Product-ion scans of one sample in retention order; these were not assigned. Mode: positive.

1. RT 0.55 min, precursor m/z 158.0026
VERY STRONG [70-100%]	106.9925
STRONG [30-70%]	125.0030
MEDIUM [10-30%]	78.9978
WEAK [0-10%]	55.9352,97.0082,112.0762,112.1126,128.9512,135.9457,158.0035

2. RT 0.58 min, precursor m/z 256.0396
VERY STRONG [70-100%]	233.0245
STRONG [30-70%]	182.0971,210.0923,215.0136,228.1028
MEDIUM [10-30%]	187.0185
WEAK [0-10%]	81.0339,165.0706,178.1057,192.0653,197.0036,228.1243

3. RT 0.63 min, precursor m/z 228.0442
VERY STRONG [70-100%]	205.0293
MEDIUM [10-30%]	182.0974,187.0187
WEAK [0-10%]	86.0973,130.0086,159.0241,163.9405,182.1178,200.1282,210.1125,228.0479

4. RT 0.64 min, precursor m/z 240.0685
VERY STRONG [70-100%]	216.9802
STRONG [30-70%]	198.9694,234.9907
MEDIUM [10-30%]	70.9587,132.9587,164.0712,170.9746,194.1182
WEAK [0-10%]	72.9379,81.0343,88.9690,90.9483,116.9642,120.0811,131.0167,137.0968,142.9794,144.9592,150.9691,174.9693,188.9851,192.0660,209.9857,212.0746,212.1288,217.0286,217.9828,222.1131

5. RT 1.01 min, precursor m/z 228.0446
VERY STRONG [70-100%]	205.0295
MEDIUM [10-30%]	182.0975,187.0191
WEAK [0-10%]	86.0972,128.9518,130.0083,148.0189,159.0236,163.9408,182.1180,200.1283,210.1130,228.0480

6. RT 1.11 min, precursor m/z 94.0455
VERY STRONG [70-100%]	62.0246,71.0299
WEAK [0-10%]	82.0145

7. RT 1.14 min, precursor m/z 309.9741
VERY STRONG [70-100%]	240.9537,258.9641
MEDIUM [10-30%]	241.9546,259.9653,286.9597
WEAK [0-10%]	129.1391,130.1430,222.9431,246.0026,264.0120,268.9490,276.9748,304.9707

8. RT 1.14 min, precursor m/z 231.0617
VERY STRONG [70-100%]	185.0299
STRONG [30-70%]	167.0194,213.0249
MEDIUM [10-30%]	190.0357,203.0405,208.0460
WEAK [0-10%]	127.0395,129.0038,143.0194,147.0143,155.0194,157.0350,161.0299,171.0143,173.0300,183.0144,186.0316,189.0249,195.0143,201.0248,208.9555,214.0265

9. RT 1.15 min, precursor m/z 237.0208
VERY STRONG [70-100%]	190.9891
STRONG [30-70%]	172.9787,218.9487
MEDIUM [10-30%]	200.9379
WEAK [0-10%]	84.9604,109.0290,154.9680,173.9796,186.0314,191.9902,196.0458,213.9371,214.0048,214.0272,214.0565

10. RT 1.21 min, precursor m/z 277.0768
VERY STRONG [70-100%]	277.0778
STRONG [30-70%]	129.0038,147.0143,155.0193,173.0301,189.0250,240.9536,258.9643
MEDIUM [10-30%]	143.0195,159.0143,167.0193,171.0145,171.0502,185.0299,187.0458,205.0563,213.0257,217.9522,231.0393,235.9207,241.9544,253.9306,258.9296,259.9644
WEAK [0-10%]	141.0036,153.0037,157.0349,161.0299,177.0252,183.0145,199.0453,201.0609,217.0560,218.9485,235.9653,254.0071

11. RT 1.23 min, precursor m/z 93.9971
VERY STRONG [70-100%]	62.0246,71.0299
WEAK [0-10%]	53.0193,82.0145

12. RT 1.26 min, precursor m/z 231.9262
VERY STRONG [70-100%]	185.0300,186.0316
STRONG [30-70%]	168.0211,214.0265
MEDIUM [10-30%]	167.0194,191.0381,202.0267,203.0406,204.0422,208.0462,209.0480,213.0248,231.9271
WEAK [0-10%]	127.0395,129.0037,130.0049,143.0193,144.0207,147.0142,148.0154,149.0091,155.0192,156.0207,157.0351,158.0365,172.0160,173.0300,174.0316,184.0161,187.0273,190.0342,196.0155,203.9318,208.9548,214.0053,221.9425

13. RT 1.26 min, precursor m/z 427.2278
VERY STRONG [70-100%]	375.9440
STRONG [30-70%]	216.9513,357.9332,376.9417
MEDIUM [10-30%]	198.9406,234.9620,243.9528,358.9308,372.9447,374.9437
WEAK [0-10%]	212.1289,217.9528,230.1394,241.9550,242.9516,246.1343,248.1499,259.9650,260.9623,261.9632,330.9319,339.9224,340.9197,344.9498,354.9341,356.9323,373.9458,391.2105,409.2210,427.2312

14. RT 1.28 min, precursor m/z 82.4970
VERY STRONG [70-100%]	62.0247,71.0299
WEAK [0-10%]	80.0352

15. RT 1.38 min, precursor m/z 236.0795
VERY STRONG [70-100%]	149.0115
STRONG [30-70%]	236.0805
MEDIUM [10-30%]	162.0433,176.0590,177.0668,218.8604
WEAK [0-10%]	133.0167,192.0901

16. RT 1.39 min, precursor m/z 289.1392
VERY STRONG [70-100%]	289.1402
MEDIUM [10-30%]	199.1082,212.8524
WEAK [0-10%]	112.8961,128.0710,139.0870,170.1061,186.9122,198.1000,200.1131,202.8867,204.8850,211.1087,214.8506,215.9648,220.8587,229.1190,231.9395,238.8694,242.8724,249.0451,253.1184,271.1337

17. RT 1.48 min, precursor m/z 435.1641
VERY STRONG [70-100%]	184.0644
MEDIUM [10-30%]	104.1077,234.0981
WEAK [0-10%]	90.0557

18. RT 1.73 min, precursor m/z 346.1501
VERY STRONG [70-100%]	346.1535
MEDIUM [10-30%]	172.0972,184.0606,184.0972,200.0919,328.1417
WEAK [0-10%]	69.0343,70.0659,72.0816,73.0292,81.0340,84.0815,85.0292,87.0447,97.0291,111.0446,114.0555,128.0711,129.1025,136.0619,164.1069,166.0865,182.0817,213.1237,214.0719,214.1075,214.1275,215.1032,270.1452,300.1116,300.1553,302.1345,310.0924,310.1304,328.1027,329.1400

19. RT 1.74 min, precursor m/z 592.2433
VERY STRONG [70-100%]	118.0868
STRONG [30-70%]	72.0816,430.1970,556.2261,574.2385,592.2515
MEDIUM [10-30%]	70.0658,85.0290,97.0289,115.0392,127.0391,145.0495,163.0606,412.1834,538.2170
WEAK [0-10%]	55.0551,73.0293,89.8906,133.0495,137.9529,176.7983,248.0225,376.1660,396.1913,396.2621,460.1725

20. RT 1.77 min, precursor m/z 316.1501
VERY STRONG [70-100%]	70.0659
STRONG [30-70%]	141.1027,169.0976
MEDIUM [10-30%]	97.0292,142.0869,184.0585,219.0980,270.1452,298.0925,298.1310
WEAK [0-10%]	69.0342,72.0816,81.0341,84.0451,84.0816,85.0290,102.0559,109.0289,111.0445,114.0557,116.0712,126.0550,127.0390,148.0606,154.0509,155.0821,162.0917,173.0562,187.1076,227.1035,241.1185,252.1347,257.1140,270.1005,280.1210,299.1263

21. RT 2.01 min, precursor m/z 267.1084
VERY STRONG [70-100%]	221.1048,222.0768,249.0987
STRONG [30-70%]	110.0719,156.0775
MEDIUM [10-30%]	73.0292,81.0342,84.0451,84.0817,126.0919,164.1079,166.0627,176.0839
WEAK [0-10%]	69.0342,72.0814,85.0289,86.0972,89.0604,97.0289,99.0447,109.0287,142.1224,144.0657,158.9762,163.0185,168.0497,171.0239,175.0188,177.0342,182.9767,204.0777,207.0446,208.0611,221.1288,223.1455,250.0712

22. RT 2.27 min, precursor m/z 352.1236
VERY STRONG [70-100%]	288.1092,352.1198
STRONG [30-70%]	97.0291,154.0505,190.0717,232.0826,240.0876,334.1135,334.1522
MEDIUM [10-30%]	73.0293,81.0343,85.0292,99.0447,111.0450,127.0395,142.0500,144.0665,172.0610,186.0771,188.0565,192.0661,202.1080,220.1198,252.0870,268.1385,270.0985,274.0923,286.0925,298.0934,306.1184,316.1049
WEAK [0-10%]	70.0659,88.0402,208.0615,246.0990,316.1397

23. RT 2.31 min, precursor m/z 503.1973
VERY STRONG [70-100%]	204.0985,377.1677
MEDIUM [10-30%]	128.0714,174.0765,503.1946
WEAK [0-10%]	184.0723,186.0869,225.0555,256.1291,274.1407

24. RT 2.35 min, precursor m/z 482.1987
VERY STRONG [70-100%]	398.1574
MEDIUM [10-30%]	274.1405,320.1459,410.1576
WEAK [0-10%]	70.0659,205.0981,237.0878,256.1297,332.1459,348.1556,352.1508,366.1668,382.1619,418.1842,428.1688,446.1797

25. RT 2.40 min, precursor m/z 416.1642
VERY STRONG [70-100%]	352.1512
MEDIUM [10-30%]	70.0660,284.1263,398.1620
WEAK [0-10%]	81.0343,116.0714,213.0875,240.0866,290.1541,330.1320,334.1404,380.1469

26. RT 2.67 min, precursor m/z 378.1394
VERY STRONG [70-100%]	88.0401,136.0762,378.1384
STRONG [30-70%]	111.0446,154.0868,216.1237,298.1296
MEDIUM [10-30%]	72.0817,84.0452,85.0293,95.0499,97.0293,102.0557,110.0722,132.0662,180.0665,198.0763,203.1030,216.0883,280.1194,312.1293,332.1369,342.1160,360.1246
WEAK [0-10%]	81.0342,84.0811,127.0395,130.0504,145.0492,186.0759,217.1218,231.0975,232.0813,234.0981,290.1339,314.1269

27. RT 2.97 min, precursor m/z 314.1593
VERY STRONG [70-100%]	296.0750
MEDIUM [10-30%]	224.0537
WEAK [0-10%]	152.0323,278.0645,297.0787,314.1599

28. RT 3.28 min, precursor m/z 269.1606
VERY STRONG [70-100%]	110.0719
STRONG [30-70%]	87.0448,183.1134
MEDIUM [10-30%]	156.0774,165.1028,223.0807,223.1560,251.1504
WEAK [0-10%]	70.0660,73.0292,84.0452,85.0292,86.0972,97.0291,108.0452,126.0553,138.0668,156.0275,169.0356,173.0932,182.0329,191.0822,209.0927,209.1283,222.0766,233.0925,251.1029,252.0883,265.0619

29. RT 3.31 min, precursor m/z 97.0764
VERY STRONG [70-100%]	97.0767
MEDIUM [10-30%]	69.0343,70.0659
WEAK [0-10%]	53.0030,71.0135

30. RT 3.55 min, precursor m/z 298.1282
VERY STRONG [70-100%]	280.1192,298.1321
STRONG [30-70%]	136.0762
MEDIUM [10-30%]	148.0763,281.1172
WEAK [0-10%]	69.0343,70.0661,73.0290,81.0343,84.0450,84.0814,85.0291,86.0972,97.0289,109.0290,121.0652,127.0395,137.0465,137.0799,160.0766,178.0867,262.1071

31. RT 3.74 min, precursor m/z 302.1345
VERY STRONG [70-100%]	70.0660,140.0711,302.1305
STRONG [30-70%]	169.1340,225.0875,256.1278,284.1155,284.1563
MEDIUM [10-30%]	72.0815,81.0342,84.0816,97.0293,116.0710,122.0605,128.0712,140.0348,142.1237,159.0766,170.0818,197.1285,214.0710,221.0925,238.1197,239.1022,267.0982,272.0221,285.1102
WEAK [0-10%]	84.0452,85.0293,127.0392,152.0711,158.0452,224.0923,242.1040,243.1718,266.1403

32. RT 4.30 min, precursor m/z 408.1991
VERY STRONG [70-100%]	344.1714
STRONG [30-70%]	372.1673,390.1795
MEDIUM [10-30%]	221.1293,246.0969,249.1246,288.1074,324.1552,362.1823
WEAK [0-10%]	57.0344,69.0343,70.0662,85.0291,86.0969,97.0289,102.0554,126.0552,138.0555,143.1189,169.0597,176.0912,180.0666,188.0914,194.1181,216.0870,242.1030,251.1396,258.0929,269.1486,270.1342,275.1261,283.1313,318.1140,326.1608,330.1170,354.1588

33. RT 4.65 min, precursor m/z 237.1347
VERY STRONG [70-100%]	237.1339
STRONG [30-70%]	146.0605
MEDIUM [10-30%]	110.0720,166.0619,192.0661,192.1015,209.1408
WEAK [0-10%]	69.0342,70.0659,72.0816,73.0292,74.0242,81.0341,84.0449,84.0815,86.0970,97.0288,108.0453,109.0293,123.0443,130.0504,138.0666,142.0498,147.0640,154.0499,155.0819,164.0709,164.1193,165.0551,174.0921,177.1032,191.0819,209.0925,210.0771,220.0603,220.1072

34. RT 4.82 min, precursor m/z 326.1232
VERY STRONG [70-100%]	280.1190,308.1143,326.1228
STRONG [30-70%]	165.0552
MEDIUM [10-30%]	70.0659,97.0290,127.0395,136.0761,144.0658,148.0760,182.0815,194.0820,260.0921
WEAK [0-10%]	69.0343,81.0343,84.0814,85.0292,96.0452,99.0440,107.0500,110.0711,123.0447,143.0578,147.0446,156.0781,160.0771,161.0692,162.0772,164.1071,165.1111,184.0613,211.1079,214.0871,250.1084,262.1080,298.1302

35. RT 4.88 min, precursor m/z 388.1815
VERY STRONG [70-100%]	207.1134,304.1665
STRONG [30-70%]	179.1185
MEDIUM [10-30%]	209.1291,226.1557,256.0934,334.1769,352.1874,370.1985
WEAK [0-10%]	85.0292,110.0607,145.0500,226.1083,316.1667

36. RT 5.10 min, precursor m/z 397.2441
VERY STRONG [70-100%]	195.1132,379.1215
STRONG [30-70%]	397.2447
MEDIUM [10-30%]	289.0907,380.1922
WEAK [0-10%]	70.0659,97.0291,110.0718,115.0393,246.0728,247.0794,288.0861,319.1002,336.1041,338.1199,349.1109,351.1265,361.1066,380.1270,381.1775

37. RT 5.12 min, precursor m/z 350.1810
VERY STRONG [70-100%]	314.1611,332.1707,350.1781
STRONG [30-70%]	70.0660,111.0448,144.1022,153.0549,168.0658,186.0765,224.1290,254.1388,332.1148
MEDIUM [10-30%]	69.0343,72.0817,81.0342,84.0452,84.0816,85.0295,86.0972,88.0400,97.0291,110.0717,114.0555,123.0445,130.0503,156.0778,158.1183,162.0912,165.0548,189.1030,221.0925,246.1345,267.1348,296.1505,302.1039,304.1762

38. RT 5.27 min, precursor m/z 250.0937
VERY STRONG [70-100%]	232.1548
MEDIUM [10-30%]	110.0718,166.0616,223.1560
WEAK [0-10%]	86.0972,100.1127,176.0923,178.1344,214.1442,234.1244,250.0949

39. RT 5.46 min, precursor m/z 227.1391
VERY STRONG [70-100%]	227.1385
MEDIUM [10-30%]	70.0659,72.0816
WEAK [0-10%]	84.0452,84.0817,86.0971,97.0289,98.0607,110.0609,110.0718,112.0400,112.0761,116.0711,117.1027,128.0711,137.1080,138.0550,140.0345,150.0917,168.0662,179.1182,181.0698,181.0963,182.0807,185.0925,191.0823,191.1187,192.1023,199.0808,199.1073,209.0630,209.0936,209.1102,209.1303,210.0774,210.1126

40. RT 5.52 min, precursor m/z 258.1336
VERY STRONG [70-100%]	212.1292,258.1366
STRONG [30-70%]	70.0660,84.0452,84.0816,86.0972,155.0903
MEDIUM [10-30%]	72.0816,81.0343,97.0291,102.0556,110.0717,111.0447,115.0396,116.0713,126.0555,130.0502,130.0870,143.0582,152.0708,154.0867,180.1020,194.0827,198.0774,198.1132,240.0851,240.1274
WEAK [0-10%]	85.0292,108.0451,114.0555,127.0505,138.0555,142.0503,168.1029,196.0607,212.0913

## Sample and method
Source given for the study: cereal vinegar sediment (food)
Mass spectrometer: Q Exactive HF-X
Method: positive mode, HSS T3, Q Exactive HF-X
Extract: 80% methanol
Material: cereal vinegar sediment
Project: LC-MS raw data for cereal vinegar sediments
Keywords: cereal vinegar sediment, LC-MS
